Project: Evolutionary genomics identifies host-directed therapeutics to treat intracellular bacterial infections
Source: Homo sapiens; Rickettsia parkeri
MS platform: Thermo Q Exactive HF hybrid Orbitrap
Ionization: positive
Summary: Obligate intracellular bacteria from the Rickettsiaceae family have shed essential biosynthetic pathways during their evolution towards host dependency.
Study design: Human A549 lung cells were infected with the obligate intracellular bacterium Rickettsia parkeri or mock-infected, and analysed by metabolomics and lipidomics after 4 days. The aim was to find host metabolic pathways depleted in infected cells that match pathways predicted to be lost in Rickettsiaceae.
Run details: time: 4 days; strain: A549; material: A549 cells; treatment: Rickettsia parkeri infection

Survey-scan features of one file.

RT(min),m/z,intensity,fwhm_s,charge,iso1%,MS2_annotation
10.16,892.824,1.3e7,10,-,-,
10.19,846.755,7.5e8,11,1,60,TG 50:3; C53H96O6 [M+NH4]+
10.19,954.792,1.9e7,5,-,-,
10.20,916.833,6.7e7,11,1,67,
10.21,930.848,5.0e7,11,1,71,
10.21,851.710,1.4e7,11,1,61,C53H96O6 [M+Na]+
10.22,884.770,1.4e7,12,1,58,TG 53:5; C56H98O6 [M+NH4]+
10.25,872.770,3.7e8,16,1,62,
10.26,956.864,2.7e7,16,-,-,
10.29,1423.037,1.6e7,6,1,88,
10.29,942.849,3.0e7,15,1,73,
10.29,957.867,1.8e7,16,-,-,
10.30,922.786,2.5e8,7,1,63,
10.31,808.739,1.9e7,9,1,60,
10.31,992.864,1.5e7,6,-,-,
10.32,1449.053,1.8e7,7,1,82,
10.32,1006.880,1.4e7,6,1,69,
10.33,948.802,1.9e8,7,1,69,
10.33,993.868,1.2e7,6,-,-,
10.36,1475.069,4.9e7,7,1,89,
10.37,834.755,6.0e7,10,1,61,TG 49:2; C52H96O6 [M+NH4]+
10.38,860.770,7.3e7,10,1,60,TG 51:3; C54H98O6 [M+NH4]+
10.38,974.817,2.9e7,10,1,65,TG 60:9; C63H104O6 [M+NH4]+
10.42,968.864,1.7e7,12,1,69,
10.42,898.786,2.7e8,11,1,65,TG 54:5; C57H100O6 [M+NH4]+
10.42,982.879,1.7e7,10,1,70,C63H116NO6+
10.45,854.760,3.0e7,5,1,61,
10.47,924.801,1.6e8,9,1,67,TG 56:6; C59H102O6 [M+NH4]+
10.47,880.776,8.4e7,6,1,69,
10.47,886.786,4.0e7,10,1,64,TG 53:4; C56H100O6 [M+NH4]+
10.49,796.739,3.0e7,5,1,59,TG 46:0; C49H94O6 [M+NH4]+
10.49,906.791,2.9e7,8,1,66,
10.50,829.798,6.1e7,5,1,55,
10.51,892.833,5.0e7,7,1,58,
10.52,906.848,3.2e7,7,1,65,
10.52,822.755,5.1e8,7,1,58,TG 48:1; C51H96O6 [M+NH4]+
10.52,913.805,1.3e7,17,-,-,
10.53,919.852,5.8e7,10,-,-,
10.53,934.871,1.3e7,11,-,-,
10.54,549.488,2.1e7,8,1,40,C35H66O5 [M+H-H2O]+
10.54,853.726,1.5e7,11,1,55,
10.55,920.855,2.0e7,11,1,26,
10.55,904.832,1.7e7,11,-,-,
10.56,848.771,1.2e9,9,1,61,TG 50:2; C53H98O6 [M+NH4]+
10.56,918.849,8.6e7,10,-,-,
10.56,890.802,1.5e7,9,1,41,
10.56,577.519,1.2e7,10,-,-,
10.56,932.863,5.9e7,11,1,67,
10.56,575.503,1.8e7,8,1,41,
10.60,874.786,1.2e9,10,1,61,
10.60,912.802,1.9e7,15,-,-,TG 55:5; C58H102O6 [M+NH4]+
10.61,944.864,8.6e7,11,1,66,
10.61,915.813,2.1e7,9,1,64,
10.63,958.879,6.1e7,11,1,62,
10.66,879.742,1.6e7,13,1,51,
10.67,970.880,3.7e7,14,-,-,
10.68,900.802,4.7e8,14,1,66,
10.69,984.895,2.7e7,14,1,70,
10.69,971.883,2.6e7,13,-,-,
10.71,950.817,7.0e7,20,1,74,TG 58:7; C61H104O6 [M+NH4]+
10.71,976.832,3.6e7,17,1,71,TG 60:8; C63H106O6 [M+NH4]+
10.71,905.757,1.2e7,13,-,-,
10.74,836.770,4.0e7,8,1,60,TG 49:1; C52H98O6 [M+NH4]+
10.74,806.760,3.8e7,9,-,-,
10.74,864.793,2.2e7,8,-,-,
10.74,906.794,1.9e7,6,1,71,
10.74,780.744,1.2e7,8,-,-,C49H94O5 [M+NH4]+
10.77,862.786,1.2e8,8,1,58,TG 51:2; C54H100O6 [M+NH4]+
10.77,807.763,2.3e7,9,1,32,
10.78,888.802,9.9e7,9,1,63,TG 53:3; C56H102O6 [M+NH4]+
10.78,832.775,3.8e7,9,1,61,
10.79,926.817,2.7e8,12,1,67,TG 56:5; C59H104O6 [M+NH4]+
10.81,1010.910,1.5e7,11,1,75,
10.81,996.895,1.7e7,11,1,74,
10.84,952.832,1.2e8,10,1,70,TG 58:6; C61H106O6 [M+NH4]+
10.86,908.807,1.6e8,5,1,67,
10.86,882.791,1.1e8,5,1,65,C57H104NO5+
10.86,934.822,3.7e7,6,1,71,
10.87,978.846,5.3e7,7,1,72,
10.87,914.816,4.2e7,9,1,64,TG 55:4; C58H104O6 [M+NH4]+
10.88,1004.863,1.7e7,19,-,-,C65H114NO6+
10.91,1005.866,1.2e7,19,-,-,
10.91,920.864,4.8e7,7,1,68,
10.91,934.879,3.4e7,7,1,67,
10.91,940.832,2.0e7,11,1,66,TG 57:5; C60H106O6 [M+NH4]+
10.93,824.771,1.4e7,6,1,62,
10.93,850.786,5.7e8,7,1,60,
10.93,946.880,8.9e7,9,1,69,
10.93,960.895,6.3e7,10,1,68,
10.93,932.863,1.6e7,10,1,72,C59H114NO6+
10.94,603.534,1.7e7,7,1,41,C39H72O5 [M+H-H2O]+
10.94,906.838,1.5e7,9,1,43,
10.96,876.802,1.4e9,7,1,62,TG 52:2; C55H102O6 [M+NH4]+
10.96,917.828,2.5e7,8,1,65,
10.96,577.519,2.6e7,7,-,-,C37H69O4+
10.98,943.844,1.5e7,9,1,66,
10.99,986.911,4.3e7,11,1,78,
11.00,902.817,1.0e9,9,1,62,TG 54:3; C57H104O6 [M+NH4]+
11.00,972.895,6.0e7,10,1,73,C62H118NO6+
11.00,881.757,1.5e7,11,1,54,
